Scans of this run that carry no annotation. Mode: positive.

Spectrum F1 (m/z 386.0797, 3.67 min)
mz=87.044 int=0.01,
mz=90.977 int=0.01,
mz=130.065 int=0.01,
mz=158.060 int=0.03,
mz=159.068 int=0.02,
mz=227.129 int=0.02,
mz=264.075 int=0.03,
mz=271.053 int=0.03,
mz=299.044 int=0.11,
mz=299.071 int=0.02,
mz=301.030 int=0.01,
mz=301.063 int=0.18,
mz=312.135 int=0.01,
mz=315.041 int=0.01,
mz=317.057 int=1.00,
mz=327.064 int=0.02,
mz=340.074 int=0.01,
mz=345.052 int=0.46

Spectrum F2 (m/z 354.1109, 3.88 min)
mz=195.149 int=0.11,
mz=199.016 int=0.05,
mz=215.047 int=0.03,
mz=227.011 int=0.04,
mz=243.043 int=0.05,
mz=248.901 int=0.04,
mz=261.053 int=0.03,
mz=267.080 int=0.05,
mz=269.094 int=0.31,
mz=280.057 int=0.04,
mz=283.073 int=0.10,
mz=285.089 int=0.28,
mz=287.105 int=0.59,
mz=303.101 int=0.15,
mz=310.065 int=0.10,
mz=313.084 int=0.36,
mz=331.095 int=1.00,
mz=354.112 int=0.06

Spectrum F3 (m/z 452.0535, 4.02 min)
mz=78.070 int=0.03,
mz=80.933 int=0.03,
mz=113.119 int=0.03,
mz=119.880 int=0.03,
mz=130.066 int=0.04,
mz=156.080 int=0.09,
mz=158.060 int=0.05,
mz=277.109 int=0.14,
mz=306.014 int=0.06,
mz=306.043 int=0.06,
mz=306.069 int=0.04,
mz=306.121 int=1.00,
mz=347.939 int=0.03,
mz=378.049 int=0.12,
mz=383.069 int=0.03,
mz=406.046 int=0.66

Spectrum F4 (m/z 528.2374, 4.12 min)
mz=130.065 int=0.32,
mz=132.081 int=0.02,
mz=170.060 int=0.01,
mz=172.087 int=0.03,
mz=200.081 int=0.01,
mz=216.077 int=0.05,
mz=243.087 int=1.00,
mz=286.155 int=0.13,
mz=287.052 int=0.01

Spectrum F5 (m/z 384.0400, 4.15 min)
mz=87.045 int=0.51,
mz=158.060 int=0.05,
mz=177.054 int=0.05,
mz=243.087 int=0.04,
mz=244.016 int=0.03,
mz=262.027 int=0.03,
mz=299.022 int=1.00,
mz=313.002 int=0.03,
mz=315.017 int=0.72,
mz=317.035 int=0.06,
mz=320.076 int=0.02,
mz=331.012 int=0.32,
mz=333.028 int=0.04,
mz=340.049 int=0.03,
mz=343.012 int=0.64,
mz=349.023 int=0.16,
mz=356.071 int=0.04,
mz=361.021 int=0.04

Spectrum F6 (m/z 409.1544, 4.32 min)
mz=86.097 int=0.02,
mz=209.165 int=0.07,
mz=213.032 int=0.04,
mz=227.047 int=0.02,
mz=241.027 int=0.02,
mz=243.042 int=0.03,
mz=245.058 int=0.04,
mz=255.115 int=0.02,
mz=261.052 int=0.02,
mz=281.095 int=0.02,
mz=283.110 int=0.18,
mz=297.090 int=0.04,
mz=299.105 int=0.17,
mz=301.121 int=0.35,
mz=317.116 int=0.04,
mz=327.100 int=0.39,
mz=345.110 int=1.00,
mz=368.127 int=0.06

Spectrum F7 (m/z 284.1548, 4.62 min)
mz=91.055 int=0.02,
mz=93.070 int=0.02,
mz=119.049 int=0.05,
mz=121.065 int=0.28,
mz=130.065 int=0.31,
mz=131.049 int=0.02,
mz=132.081 int=0.02,
mz=147.044 int=1.00,
mz=149.023 int=0.02,
mz=154.065 int=0.02,
mz=163.039 int=0.06,
mz=164.070 int=0.02,
mz=170.060 int=0.02,
mz=186.055 int=0.06,
mz=221.081 int=0.03,
mz=224.070 int=0.01,
mz=267.115 int=0.01,
mz=268.099 int=0.01

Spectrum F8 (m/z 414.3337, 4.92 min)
mz=132.102 int=0.03,
mz=133.101 int=0.02,
mz=169.122 int=0.03,
mz=177.054 int=0.05,
mz=211.133 int=0.02,
mz=223.005 int=0.02,
mz=246.979 int=0.02,
mz=247.005 int=0.46,
mz=251.164 int=0.07,
mz=265.016 int=0.94,
mz=283.027 int=0.12,
mz=306.046 int=0.04,
mz=309.006 int=0.02,
mz=326.007 int=0.03,
mz=332.021 int=0.27,
mz=350.032 int=0.55,
mz=373.047 int=0.05,
mz=414.336 int=1.00

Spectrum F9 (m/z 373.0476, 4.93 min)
mz=90.977 int=0.02,
mz=130.065 int=0.02,
mz=177.055 int=0.02,
mz=191.070 int=0.02,
mz=205.967 int=0.01,
mz=223.005 int=0.03,
mz=231.982 int=0.02,
mz=247.005 int=0.44,
mz=249.992 int=0.01,
mz=265.016 int=1.00,
mz=283.026 int=0.14,
mz=288.031 int=0.02,
mz=306.042 int=0.03,
mz=309.004 int=0.03,
mz=328.154 int=0.01,
mz=332.021 int=0.19,
mz=350.032 int=0.36,
mz=373.048 int=0.04

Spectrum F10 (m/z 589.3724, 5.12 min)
mz=122.072 int=0.02,
mz=213.065 int=0.03,
mz=357.254 int=0.03,
mz=381.254 int=0.06,
mz=383.270 int=0.04,
mz=399.263 int=0.02,
mz=406.259 int=0.02,
mz=411.264 int=0.12,
mz=429.275 int=0.03,
mz=472.294 int=0.03,
mz=473.301 int=0.17,
mz=485.301 int=0.20,
mz=498.305 int=0.03,
mz=503.312 int=1.00,
mz=521.326 int=0.03,
mz=539.333 int=0.03,
mz=557.344 int=0.03,
mz=571.369 int=0.03

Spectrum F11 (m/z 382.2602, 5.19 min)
mz=90.977 int=0.01,
mz=101.060 int=0.01,
mz=130.065 int=0.02,
mz=158.060 int=0.01,
mz=164.093 int=1.00,
mz=174.055 int=0.25,
mz=177.055 int=0.01,
mz=203.143 int=0.03,
mz=219.174 int=0.66,
mz=250.112 int=0.01,
mz=277.147 int=0.02,
mz=295.158 int=0.03,
mz=323.151 int=0.01,
mz=335.866 int=0.01,
mz=341.164 int=0.06,
mz=382.264 int=0.14

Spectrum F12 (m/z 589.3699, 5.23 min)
mz=99.049 int=0.01,
mz=213.066 int=0.03,
mz=357.255 int=0.01,
mz=381.254 int=0.05,
mz=383.269 int=0.02,
mz=406.260 int=0.02,
mz=411.264 int=0.09,
mz=429.274 int=0.03,
mz=441.804 int=0.01,
mz=455.287 int=0.01,
mz=472.292 int=0.03,
mz=473.301 int=0.17,
mz=485.301 int=0.18,
mz=498.302 int=0.02,
mz=503.311 int=1.00,
mz=521.320 int=0.02,
mz=539.330 int=0.03,
mz=557.339 int=0.04

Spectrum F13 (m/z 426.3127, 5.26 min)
mz=87.045 int=1.00,
mz=205.143 int=0.31,
mz=213.164 int=0.01,
mz=222.170 int=0.01,
mz=337.252 int=0.01,
mz=355.263 int=0.17,
mz=373.274 int=0.05

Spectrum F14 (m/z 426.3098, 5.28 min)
mz=87.045 int=1.00,
mz=89.060 int=0.01,
mz=205.143 int=0.29,
mz=222.170 int=0.01,
mz=267.068 int=0.02,
mz=337.252 int=0.01,
mz=355.263 int=0.11,
mz=373.273 int=0.03

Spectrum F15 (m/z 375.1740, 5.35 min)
mz=121.065 int=0.06,
mz=136.052 int=0.13,
mz=139.075 int=0.17,
mz=151.075 int=1.00,
mz=160.088 int=0.07,
mz=165.055 int=0.47,
mz=167.070 int=0.16,
mz=177.091 int=0.36,
mz=191.106 int=0.33,
mz=201.091 int=0.05,
mz=217.082 int=0.05,
mz=219.102 int=0.40,
mz=277.122 int=0.06,
mz=293.117 int=0.08,
mz=307.134 int=0.07,
mz=308.141 int=0.28,
mz=339.159 int=0.38,
mz=357.170 int=0.52

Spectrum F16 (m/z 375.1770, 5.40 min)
mz=90.977 int=0.08,
mz=121.065 int=0.08,
mz=136.052 int=0.17,
mz=139.075 int=0.15,
mz=146.072 int=0.05,
mz=151.075 int=1.00,
mz=160.088 int=0.07,
mz=165.055 int=0.50,
mz=167.070 int=0.19,
mz=177.055 int=0.05,
mz=177.091 int=0.36,
mz=191.107 int=0.31,
mz=219.102 int=0.45,
mz=293.116 int=0.06,
mz=307.133 int=0.06,
mz=308.141 int=0.32,
mz=339.159 int=0.32,
mz=357.171 int=0.54

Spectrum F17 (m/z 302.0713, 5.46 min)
mz=120.081 int=0.02,
mz=204.993 int=0.03,
mz=223.005 int=0.42,
mz=236.984 int=0.01,
mz=238.028 int=0.06,
mz=241.016 int=0.17,
mz=246.021 int=1.00,
mz=252.008 int=0.07,
mz=256.039 int=0.13,
mz=261.044 int=1.00,
mz=264.031 int=0.04,
mz=270.018 int=0.02,
mz=279.055 int=0.49,
mz=287.047 int=0.02,
mz=302.071 int=0.08

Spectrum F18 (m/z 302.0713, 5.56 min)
mz=86.060 int=0.02,
mz=120.081 int=0.11,
mz=177.054 int=0.02,
mz=204.995 int=0.03,
mz=223.005 int=0.41,
mz=237.909 int=0.05,
mz=238.028 int=0.05,
mz=241.016 int=0.17,
mz=242.248 int=0.65,
mz=246.021 int=1.00,
mz=252.008 int=0.05,
mz=255.886 int=0.02,
mz=256.039 int=0.11,
mz=261.045 int=0.97,
mz=261.123 int=0.18,
mz=264.031 int=0.04,
mz=279.055 int=0.50,
mz=302.071 int=0.10

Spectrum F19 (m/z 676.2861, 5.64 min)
mz=81.034 int=0.26,
mz=145.028 int=0.02,
mz=177.055 int=0.85,
mz=219.065 int=1.00,
mz=316.118 int=0.56

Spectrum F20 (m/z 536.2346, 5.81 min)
mz=89.060 int=0.05,
mz=107.071 int=0.07,
mz=147.055 int=0.02,
mz=150.993 int=0.01,
mz=175.050 int=0.33,
mz=193.061 int=0.06,
mz=207.076 int=1.00,
mz=219.077 int=0.12,
mz=225.087 int=0.04,
mz=251.103 int=0.67,
mz=270.863 int=0.01,
mz=281.114 int=0.01,
mz=313.139 int=0.36

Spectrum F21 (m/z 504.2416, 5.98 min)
mz=89.060 int=0.04,
mz=106.003 int=0.04,
mz=173.184 int=0.04,
mz=238.268 int=0.04,
mz=306.007 int=0.05,
mz=306.035 int=0.07,
mz=306.062 int=0.05,
mz=306.091 int=0.04,
mz=389.155 int=0.09,
mz=405.150 int=0.07,
mz=407.167 int=0.28,
mz=409.183 int=1.00,
mz=425.174 int=0.08,
mz=427.193 int=0.74,
mz=445.204 int=0.35,
mz=463.155 int=0.06,
mz=463.215 int=0.82,
mz=481.227 int=0.17

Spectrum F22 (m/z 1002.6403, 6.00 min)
mz=84.045 int=0.11,
mz=126.055 int=0.46,
mz=362.267 int=0.06,
mz=374.246 int=0.19,
mz=389.235 int=0.05,
mz=439.269 int=0.06,
mz=440.255 int=0.05,
mz=452.256 int=0.29,
mz=457.283 int=0.32,
mz=463.320 int=0.15,
mz=464.253 int=0.07,
mz=481.283 int=1.00,
mz=482.266 int=0.13,
mz=500.277 int=0.14,
mz=523.336 int=0.07,
mz=541.303 int=0.04,
mz=559.314 int=0.35,
mz=577.323 int=0.08

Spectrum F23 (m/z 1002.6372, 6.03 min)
mz=84.045 int=0.09,
mz=126.055 int=0.43,
mz=362.268 int=0.05,
mz=374.246 int=0.17,
mz=389.234 int=0.04,
mz=440.252 int=0.03,
mz=452.257 int=0.24,
mz=457.283 int=0.25,
mz=463.318 int=0.15,
mz=464.254 int=0.07,
mz=481.283 int=1.00,
mz=482.265 int=0.08,
mz=487.318 int=0.03,
mz=500.277 int=0.13,
mz=523.336 int=0.06,
mz=541.299 int=0.03,
mz=559.314 int=0.30,
mz=577.327 int=0.06

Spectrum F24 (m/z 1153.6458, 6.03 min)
mz=84.045 int=0.12,
mz=126.055 int=0.49,
mz=306.016 int=0.04,
mz=306.043 int=0.04,
mz=306.072 int=0.04,
mz=362.269 int=0.06,
mz=374.244 int=0.11,
mz=389.234 int=0.07,
mz=421.308 int=0.04,
mz=439.273 int=0.07,
mz=452.257 int=0.25,
mz=457.285 int=0.19,
mz=463.319 int=0.13,
mz=464.254 int=0.08,
mz=481.283 int=1.00,
mz=482.265 int=0.09,
mz=500.276 int=0.15,
mz=559.308 int=0.06

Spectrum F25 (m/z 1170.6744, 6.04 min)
mz=84.045 int=0.13,
mz=126.055 int=0.54,
mz=362.269 int=0.08,
mz=374.245 int=0.19,
mz=389.235 int=0.05,
mz=421.303 int=0.05,
mz=439.273 int=0.06,
mz=440.256 int=0.04,
mz=452.256 int=0.28,
mz=457.282 int=0.30,
mz=463.318 int=0.15,
mz=464.256 int=0.08,
mz=481.283 int=1.00,
mz=482.266 int=0.09,
mz=500.276 int=0.18,
mz=505.326 int=0.04,
mz=523.344 int=0.06,
mz=559.315 int=0.24

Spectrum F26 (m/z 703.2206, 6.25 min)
mz=84.045 int=0.11,
mz=126.055 int=0.30,
mz=198.056 int=0.13,
mz=204.086 int=0.08,
mz=222.056 int=0.26,
mz=235.063 int=0.11,
mz=421.303 int=0.10,
mz=439.250 int=0.08,
mz=445.305 int=0.40,
mz=456.275 int=0.69,
mz=467.266 int=0.28,
mz=479.268 int=0.51,
mz=480.275 int=0.46,
mz=482.308 int=0.07,
mz=517.282 int=0.17,
mz=522.285 int=1.00,
mz=540.294 int=0.11,
mz=558.309 int=0.30

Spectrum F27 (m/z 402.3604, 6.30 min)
mz=81.069 int=0.01,
mz=95.084 int=0.01,
mz=132.100 int=0.05,
mz=164.091 int=0.02,
mz=227.082 int=0.05,
mz=255.076 int=0.05,
mz=283.263 int=1.00,
mz=297.277 int=0.04,
mz=374.165 int=0.14,
mz=402.361 int=0.29

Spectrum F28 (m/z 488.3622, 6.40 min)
mz=81.070 int=0.04,
mz=95.086 int=0.04,
mz=107.086 int=0.01,
mz=109.102 int=0.02,
mz=121.101 int=0.01,
mz=123.117 int=0.01,
mz=127.112 int=0.01,
mz=137.046 int=1.00,
mz=149.132 int=0.01,
mz=307.228 int=0.01,
mz=317.285 int=0.01,
mz=335.295 int=0.08,
mz=352.321 int=0.06,
mz=425.317 int=0.01,
mz=443.341 int=0.01,
mz=471.333 int=0.30,
mz=488.363 int=0.23

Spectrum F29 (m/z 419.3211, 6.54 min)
mz=85.102 int=0.41,
mz=89.060 int=0.03,
mz=93.070 int=0.02,
mz=121.065 int=0.18,
mz=121.101 int=0.05,
mz=127.148 int=0.02,
mz=131.085 int=0.05,
mz=133.086 int=0.02,
mz=138.091 int=0.14,
mz=149.023 int=1.00,
mz=149.096 int=0.07,
mz=167.034 int=0.03,
mz=167.107 int=0.08,
mz=208.133 int=0.25,
mz=269.153 int=0.04,
mz=304.191 int=0.02,
mz=356.222 int=0.14,
mz=374.232 int=0.21

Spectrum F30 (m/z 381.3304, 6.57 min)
mz=95.016 int=0.01,
mz=113.017 int=0.01,
mz=129.048 int=0.12,
mz=131.027 int=0.02,
mz=145.043 int=0.15,
mz=147.022 int=0.01,
mz=340.357 int=0.01,
mz=345.241 int=0.01,
mz=347.289 int=0.02,
mz=363.319 int=0.07,
mz=365.298 int=0.04,
mz=381.329 int=1.00

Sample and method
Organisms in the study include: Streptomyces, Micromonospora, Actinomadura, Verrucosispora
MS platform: Q Exactive
Study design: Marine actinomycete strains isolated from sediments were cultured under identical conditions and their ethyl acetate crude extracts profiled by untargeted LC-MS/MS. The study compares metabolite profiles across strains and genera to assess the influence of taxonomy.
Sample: medium: medium A1; material: bacterial culture crude extract; extract: ethyl acetate; strain: PTE-012; time: 7 days; method: Q Exactive, C18, positive mode
Title: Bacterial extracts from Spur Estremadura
